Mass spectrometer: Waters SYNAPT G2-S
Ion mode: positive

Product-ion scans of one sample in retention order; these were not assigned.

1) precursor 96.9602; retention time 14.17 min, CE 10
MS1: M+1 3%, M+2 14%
95.351 100
84.859 56

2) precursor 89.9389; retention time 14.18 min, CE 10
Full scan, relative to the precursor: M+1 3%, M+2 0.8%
74.901 100
57.480 100

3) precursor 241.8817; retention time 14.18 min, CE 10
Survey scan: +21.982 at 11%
241.885 43
234.154 29
185.889 43
172.861 100
158.886 45
143.927 41
143.857 57
118.918 29

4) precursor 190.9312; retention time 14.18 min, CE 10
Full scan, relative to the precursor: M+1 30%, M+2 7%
177.104 90
171.905 100
168.928 81
162.208 48
152.916 52
135.042 61
124.135 45

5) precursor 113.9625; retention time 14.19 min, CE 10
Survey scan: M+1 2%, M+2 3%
73.899 100
55.486 93

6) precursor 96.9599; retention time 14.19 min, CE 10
84.503 93
64.006 100

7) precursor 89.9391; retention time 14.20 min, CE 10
80.606 100

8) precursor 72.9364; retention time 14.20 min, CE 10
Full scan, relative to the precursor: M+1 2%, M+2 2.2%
71.410 100
70.888 83
69.362 83

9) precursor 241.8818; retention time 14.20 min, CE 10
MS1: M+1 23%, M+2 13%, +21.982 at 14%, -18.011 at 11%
233.797 49
204.827 37
201.870 60
185.906 49
172.862 100
144.868 63
125.022 35
72.937 44

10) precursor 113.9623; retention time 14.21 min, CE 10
101.938 84
100.907 100
87.765 79
55.810 74

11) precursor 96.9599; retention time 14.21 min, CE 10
58.375 100

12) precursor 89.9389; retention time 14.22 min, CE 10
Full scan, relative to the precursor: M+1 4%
77.068 93
72.506 100
69.995 100

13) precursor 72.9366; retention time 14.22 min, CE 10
69.846 100
67.610 100
62.791 100

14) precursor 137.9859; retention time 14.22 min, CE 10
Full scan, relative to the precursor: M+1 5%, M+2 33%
115.402 64
110.278 68
109.917 56
100.934 100
91.648 56
74.448 68

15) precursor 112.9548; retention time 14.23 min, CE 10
106.155 78
105.968 89
103.571 83
85.301 83
73.803 94
71.542 89
64.581 83
59.122 100

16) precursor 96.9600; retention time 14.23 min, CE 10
88.918 99
86.582 100
77.034 100
61.732 93
61.618 97

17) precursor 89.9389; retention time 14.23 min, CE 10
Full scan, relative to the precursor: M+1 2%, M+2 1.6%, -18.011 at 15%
80.728 54
64.750 73
54.292 100

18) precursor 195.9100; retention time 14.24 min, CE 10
180.887 100
158.961 42
158.956 58
156.864 73
133.990 34
117.931 50
96.961 34
71.058 32
55.924 32

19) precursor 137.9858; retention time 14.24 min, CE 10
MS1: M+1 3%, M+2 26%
97.959 100
96.963 86
74.953 67
69.945 71
55.934 67

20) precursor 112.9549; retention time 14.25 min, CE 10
104.694 32
98.315 79
72.880 30
70.933 100
66.427 34
66.207 35

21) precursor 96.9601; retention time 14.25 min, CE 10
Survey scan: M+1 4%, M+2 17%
83.485 88
82.860 100
80.524 94
73.930 94
73.516 94
71.232 88
50.937 88

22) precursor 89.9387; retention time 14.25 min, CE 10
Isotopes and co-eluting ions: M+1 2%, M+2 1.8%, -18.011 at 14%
74.736 100
53.549 100

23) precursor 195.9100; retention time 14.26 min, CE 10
166.153 47
139.919 47
117.935 100
82.065 53

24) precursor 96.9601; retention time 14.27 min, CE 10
56.077 44
56.067 68
55.223 41
53.433 100

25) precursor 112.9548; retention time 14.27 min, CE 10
88.881 100
75.329 78
73.021 78
68.767 89
58.135 78
56.359 82

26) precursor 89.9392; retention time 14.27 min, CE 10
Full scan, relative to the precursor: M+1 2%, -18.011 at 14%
83.691 100

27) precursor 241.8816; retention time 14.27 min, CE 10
213.889 45
204.827 57
172.858 33
162.798 36
140.910 38
135.880 100
134.163 36
128.870 36
119.117 36
110.884 36
75.095 38
53.969 33

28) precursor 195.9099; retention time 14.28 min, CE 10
182.045 94
113.962 71
108.864 41
97.968 100
95.860 41
89.939 52
72.937 97
55.938 85

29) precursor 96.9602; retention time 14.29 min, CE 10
86.701 27
85.841 100
78.755 20
72.735 18
71.143 32
68.750 18
67.257 18

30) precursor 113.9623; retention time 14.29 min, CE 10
111.262 62
88.116 62
74.952 100
73.021 58
